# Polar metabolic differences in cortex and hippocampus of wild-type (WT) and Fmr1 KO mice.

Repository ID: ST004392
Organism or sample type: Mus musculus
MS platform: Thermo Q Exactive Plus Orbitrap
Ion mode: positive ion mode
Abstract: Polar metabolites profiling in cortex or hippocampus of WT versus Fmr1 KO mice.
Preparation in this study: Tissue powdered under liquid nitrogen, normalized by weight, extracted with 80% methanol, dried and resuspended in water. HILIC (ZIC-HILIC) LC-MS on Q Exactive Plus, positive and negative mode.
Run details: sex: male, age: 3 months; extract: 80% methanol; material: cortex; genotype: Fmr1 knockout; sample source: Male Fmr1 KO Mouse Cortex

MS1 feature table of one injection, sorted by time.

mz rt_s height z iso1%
213.138 234 1.2e5 - -
117.102 234 1.1e5 - -
204.123 234 1.1e5 - -
110.072 234 1.0e5 - -
400.244 234 1.0e5 - -
83.086 234 9.9e4 - -
118.123 234 9.5e4 - -
127.087 234 9.3e4 - -
136.112 234 9.2e4 - -
83.050 234 9.0e4 - -
109.076 234 8.8e4 - -
165.139 234 8.3e4 - -
136.075 234 8.3e4 - -
340.393 234 6.9e4 - -
191.164 236 7.2e4 - -
97.992 236 6.3e4 - -
268.051 237 8.5e4 - -
166.097 237 4.7e4 - -
73.028 237 4.3e4 - -
269.121 238 1.3e5 - -
279.101 238 1.1e5 - -
346.081 238 7.4e4 - -
227.102 238 5.6e4 - -
268.244 240 1.8e5 - -
267.959 240 1.2e5 - -
109.051 240 9.0e4 - -
268.183 240 6.6e4 - -
169.061 241 1.4e5 - -
232.169 241 8.3e4 - -
193.122 241 7.9e4 - -
268.160 241 7.1e4 - -
73.028 241 6.1e4 - -
119.035 243 5.1e5 - -
119.086 243 4.9e5 - -
150.112 244 3.0e5 - -
542.189 244 1.1e5 - -
120.102 244 8.8e4 - -
98.072 244 7.1e4 - -
268.127 246 4.5e5 - -
271.598 246 3.6e5 - -
373.080 246 1.6e5 - -
481.187 246 1.3e5 - -
136.056 247 2.0e5 - -
300.277 247 1.5e5 - -
324.083 247 1.2e5 - -
286.957 247 9.8e4 - -
274.165 247 9.2e4 - -
450.055 247 8.6e4 - -
178.071 247 7.7e4 - -
136.046 247 6.1e4 - -
118.089 248 1.0e5 - -
213.123 248 9.0e4 - -
286.175 248 7.5e4 - -
157.134 250 1.6e5 - -
73.028 250 8.9e4 - -
236.091 250 8.7e4 - -
88.022 251 4.5e5 - -
293.104 251 2.4e5 - -
257.113 251 1.3e5 - -
312.191 251 1.3e5 - -
167.081 251 6.8e4 - -
71.013 251 6.4e4 - -
119.035 253 5.4e5 - -
271.111 253 3.8e5 - -
371.081 253 3.2e5 - -
495.200 253 2.9e5 - -
276.180 253 2.9e5 - -
543.186 253 2.6e5 1 32
355.136 253 1.1e5 - -
144.927 253 1.1e5 - -
224.092 253 9.2e4 - -
164.056 253 7.4e4 - -
251.200 253 6.6e4 - -
220.132 254 1.2e5 - -
119.049 254 1.2e5 - -
197.128 254 1.0e5 - -
83.050 254 9.6e4 - -
268.149 256 5.9e5 - -
268.076 256 3.2e5 - -
170.081 256 2.7e5 - -
136.067 256 2.0e5 - -
189.123 256 1.3e5 - -
136.054 256 1.2e5 - -
211.200 256 8.5e4 - -
128.954 257 2.1e5 - -
268.136 257 2.1e5 - -
170.117 257 6.2e4 - -
74.061 259 3.8e5 - -
268.067 259 2.0e5 - -
268.245 259 1.8e5 - -
160.133 259 1.7e5 - -
98.097 259 1.6e5 - -
258.109 259 1.2e5 - -
260.160 259 1.0e5 - -
88.078 259 8.8e4 - -
99.056 259 8.3e4 - -
199.169 259 5.2e4 - -
102.055 260 1.8e5 - -
171.138 260 1.1e5 - -
123.081 260 6.0e4 - -
